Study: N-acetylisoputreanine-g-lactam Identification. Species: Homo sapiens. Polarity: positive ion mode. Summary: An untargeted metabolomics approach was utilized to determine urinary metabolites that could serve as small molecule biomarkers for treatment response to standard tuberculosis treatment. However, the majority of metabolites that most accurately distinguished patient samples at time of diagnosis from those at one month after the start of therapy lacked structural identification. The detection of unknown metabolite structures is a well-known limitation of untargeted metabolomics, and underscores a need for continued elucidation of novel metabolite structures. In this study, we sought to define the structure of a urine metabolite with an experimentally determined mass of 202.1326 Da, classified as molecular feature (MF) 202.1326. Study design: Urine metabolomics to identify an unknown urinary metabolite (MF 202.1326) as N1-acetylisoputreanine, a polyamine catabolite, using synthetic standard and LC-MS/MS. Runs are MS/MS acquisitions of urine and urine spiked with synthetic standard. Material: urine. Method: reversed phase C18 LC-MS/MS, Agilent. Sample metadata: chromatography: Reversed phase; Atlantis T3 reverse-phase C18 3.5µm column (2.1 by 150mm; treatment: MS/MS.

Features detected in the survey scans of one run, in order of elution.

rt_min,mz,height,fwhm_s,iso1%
30.91,111.050,1.5e3,3,-
30.91,142.115,1.4e3,6,-
30.92,100.511,2.6e3,6,-
30.92,255.034,2.3e3,12,-
30.92,120.946,1.4e3,13,-
30.92,154.078,1.3e3,8,-
30.92,168.966,1.3e3,11,-
30.93,113.053,2.4e3,11,-
30.93,153.076,1.8e3,11,-
30.93,222.001,1.3e3,13,-
30.95,299.020,1.5e3,9,-
30.96,222.997,2.4e3,5,-
30.97,181.074,2.1e3,8,-
30.97,125.043,2.1e3,17,-
30.97,123.060,1.9e3,5,-
30.97,100.933,1.8e3,15,-
30.99,207.114,2.8e3,34,-
30.99,159.014,1.5e3,6,-
30.99,61.357,1.4e3,6,-
31.00,130.097,2.6e3,8,-
31.01,217.195,1.4e3,7,-
31.03,222.993,2.5e3,11,-
31.03,105.066,1.4e3,7,-
31.05,228.993,2.6e3,11,-
31.05,101.291,1.3e3,7,-
31.06,183.146,2.2e3,31,-
31.06,181.070,2.1e3,13,-
31.07,87.092,2.4e3,42,-
31.07,138.059,1.9e3,23,-
31.07,219.205,1.6e3,12,-
31.07,159.015,1.3e3,11,-
31.07,91.042,1.3e3,13,-
31.08,255.035,2.0e3,6,-
31.08,202.053,1.8e3,5,-
31.08,90.978,1.4e3,70,-
31.09,151.097,1.6e3,4,-
31.10,146.084,2.6e3,21,-
31.10,230.994,1.8e3,54,-
31.11,100.469,2.9e3,4,-
31.11,189.054,2.9e3,6,-
31.12,179.110,1.7e3,11,-
31.12,476.357,1.4e3,48,-
31.12,140.063,1.3e3,7,-
31.13,218.981,1.8e3,8,-
31.13,120.948,1.4e3,13,-
31.13,119.085,1.4e3,15,-
31.15,125.046,2.1e3,13,-
31.15,80.993,1.4e3,107,-
31.16,102.051,2.4e3,23,-
31.17,228.997,2.5e3,16,-
31.17,433.041,2.2e3,18,-
31.17,163.131,1.9e3,51,-
31.17,113.052,1.6e3,4,-
31.18,169.116,2.3e3,10,-
31.18,162.967,2.1e3,9,-
31.18,217.191,1.8e3,52,-
31.19,123.067,2.1e3,16,-
31.20,101.062,2.8e3,11,-
31.20,125.041,1.9e3,5,-
31.21,433.039,2.3e3,6,-
31.21,100.565,2.2e3,6,-
31.21,100.933,2.1e3,6,-
31.21,182.989,1.5e3,29,-
31.21,167.096,1.4e3,9,-
31.21,119.089,1.3e3,9,-
31.22,191.128,1.4e3,10,-
31.23,105.039,2.3e3,5,-
31.23,168.959,1.5e3,7,-
31.24,379.028,2.2e3,11,-
31.24,433.046,2.0e3,7,-
31.24,61.341,1.5e3,7,-
31.24,101.008,1.4e3,7,-
31.24,80.948,1.4e3,9,-
31.26,219.207,1.3e3,5,-
31.26,211.116,1.3e3,12,-
31.27,222.997,2.8e3,19,-
31.28,194.999,2.5e3,12,-
31.28,183.145,2.0e3,9,-
31.28,132.965,1.4e3,23,-
31.29,100.555,2.2e3,6,-
31.29,258.963,1.7e3,10,-
31.29,158.972,1.6e3,19,-
31.30,151.100,1.4e3,19,-
31.31,98.096,1.5e3,25,-
31.32,207.114,3.0e3,28,-
31.32,61.277,2.2e3,5,-
31.32,284.238,2.1e3,47,-
31.32,101.238,1.9e3,4,-
31.33,373.013,1.3e3,9,-
31.34,123.068,1.8e3,3,-
31.34,116.974,1.4e3,38,-
31.36,162.968,2.1e3,27,-
31.36,100.735,1.4e3,5,-
31.36,172.047,1.4e3,10,-
31.37,129.017,2.1e3,112,-
31.37,261.027,1.7e3,11,-
31.37,154.066,1.4e3,5,-
31.38,255.032,2.4e3,38,-
31.38,142.109,1.5e3,13,-
31.39,129.104,2.6e3,18,-
31.39,100.937,1.8e3,11,-
31.40,197.143,1.6e3,7,-
31.40,141.108,1.5e3,7,-
31.41,61.301,1.9e3,10,-
31.42,284.241,2.0e3,6,-
31.42,143.112,1.5e3,8,-
31.42,105.069,1.3e3,5,-
31.42,173.986,1.3e3,6,-
31.44,101.061,2.9e3,9,-
31.44,202.050,2.1e3,30,-
31.46,102.049,2.8e3,4,-
31.46,153.072,1.8e3,11,-
31.47,258.961,1.8e3,7,-
31.47,215.994,1.4e3,7,-
31.48,61.226,2.8e3,21,-
31.48,105.041,2.3e3,7,-
31.48,146.084,2.2e3,5,-
31.49,239.152,2.4e3,4,-
31.49,379.032,1.8e3,9,-
31.50,433.044,2.0e3,17,-
31.50,143.116,1.5e3,7,-
31.50,213.161,1.3e3,5,-
31.52,233.183,1.6e3,9,-
31.52,173.990,1.4e3,13,-
31.53,123.067,2.1e3,8,-
31.53,98.994,2.1e3,62,-
31.53,150.068,1.6e3,7,-
31.53,120.946,1.5e3,17,-
31.54,145.044,2.8e3,10,-
31.54,87.088,1.9e3,7,-
31.55,101.235,2.0e3,30,-
31.57,195.002,2.8e3,17,-
31.57,105.038,2.5e3,9,-
31.57,220.000,1.5e3,27,-
31.58,118.017,2.7e3,62,-
31.59,207.112,3.0e3,7,-
31.59,181.073,1.9e3,7,-
31.59,178.998,1.8e3,13,-
31.59,98.096,1.4e3,22,-
31.60,102.052,2.3e3,15,-
31.60,261.028,1.5e3,14,-
31.61,183.144,2.0e3,7,-
31.61,379.028,1.9e3,15,-
31.61,233.184,1.4e3,13,-
31.62,284.239,2.0e3,25,-
31.62,218.980,1.9e3,9,-
31.62,89.064,1.7e3,31,-
31.63,154.075,1.6e3,9,-
31.63,299.019,1.3e3,7,-
31.64,129.017,2.1e3,17,-
31.64,179.002,1.5e3,8,-
31.67,239.150,2.3e3,15,-
31.67,217.107,1.5e3,13,-
31.67,137.076,1.5e3,25,-
31.68,61.280,2.0e3,5,-
31.68,168.964,1.6e3,23,-
31.71,130.087,2.5e3,8,-
31.72,61.225,2.8e3,11,-
31.72,153.071,1.9e3,12,-
31.72,123.061,1.9e3,5,-
31.72,416.319,1.6e3,15,-
31.73,160.144,2.6e3,46,-
31.73,183.147,2.3e3,10,-
31.73,182.989,1.5e3,15,-
31.73,126.055,1.3e3,14,-
31.77,140.057,1.7e3,7,-
31.77,119.088,1.6e3,39,-
31.77,201.102,1.5e3,19,-
31.78,125.040,2.4e3,27,-
31.78,130.116,1.8e3,6,-
31.78,258.967,1.7e3,16,-
31.79,145.041,2.9e3,11,-
31.79,181.066,2.1e3,3,-
31.79,145.086,1.8e3,4,-
31.79,138.057,1.7e3,19,-
31.80,228.994,2.9e3,88,-
31.81,195.000,2.8e3,5,-
31.81,433.045,2.1e3,38,-
31.81,61.300,2.0e3,10,-
31.81,261.030,1.5e3,15,-
31.81,158.086,1.4e3,6,-
31.81,120.949,1.4e3,16,-
31.82,222.997,3.0e3,28,-
31.82,101.061,2.7e3,9,-
31.82,219.999,1.4e3,25,-
31.83,61.264,2.3e3,8,-
31.83,98.997,1.9e3,7,-
31.83,126.057,1.5e3,5,-
31.84,202.051,2.0e3,23,-
31.84,239.051,1.4e3,8,-
31.85,99.092,2.6e3,186,-
31.85,218.977,1.8e3,13,-
31.85,172.042,1.6e3,8,-
31.86,163.045,3.0e3,38,-
31.86,129.103,2.4e3,12,-
31.86,89.066,1.7e3,15,-
31.86,373.013,1.5e3,10,-
31.88,158.972,1.5e3,27,-
31.88,100.877,1.3e3,5,-
31.89,416.324,1.4e3,30,-
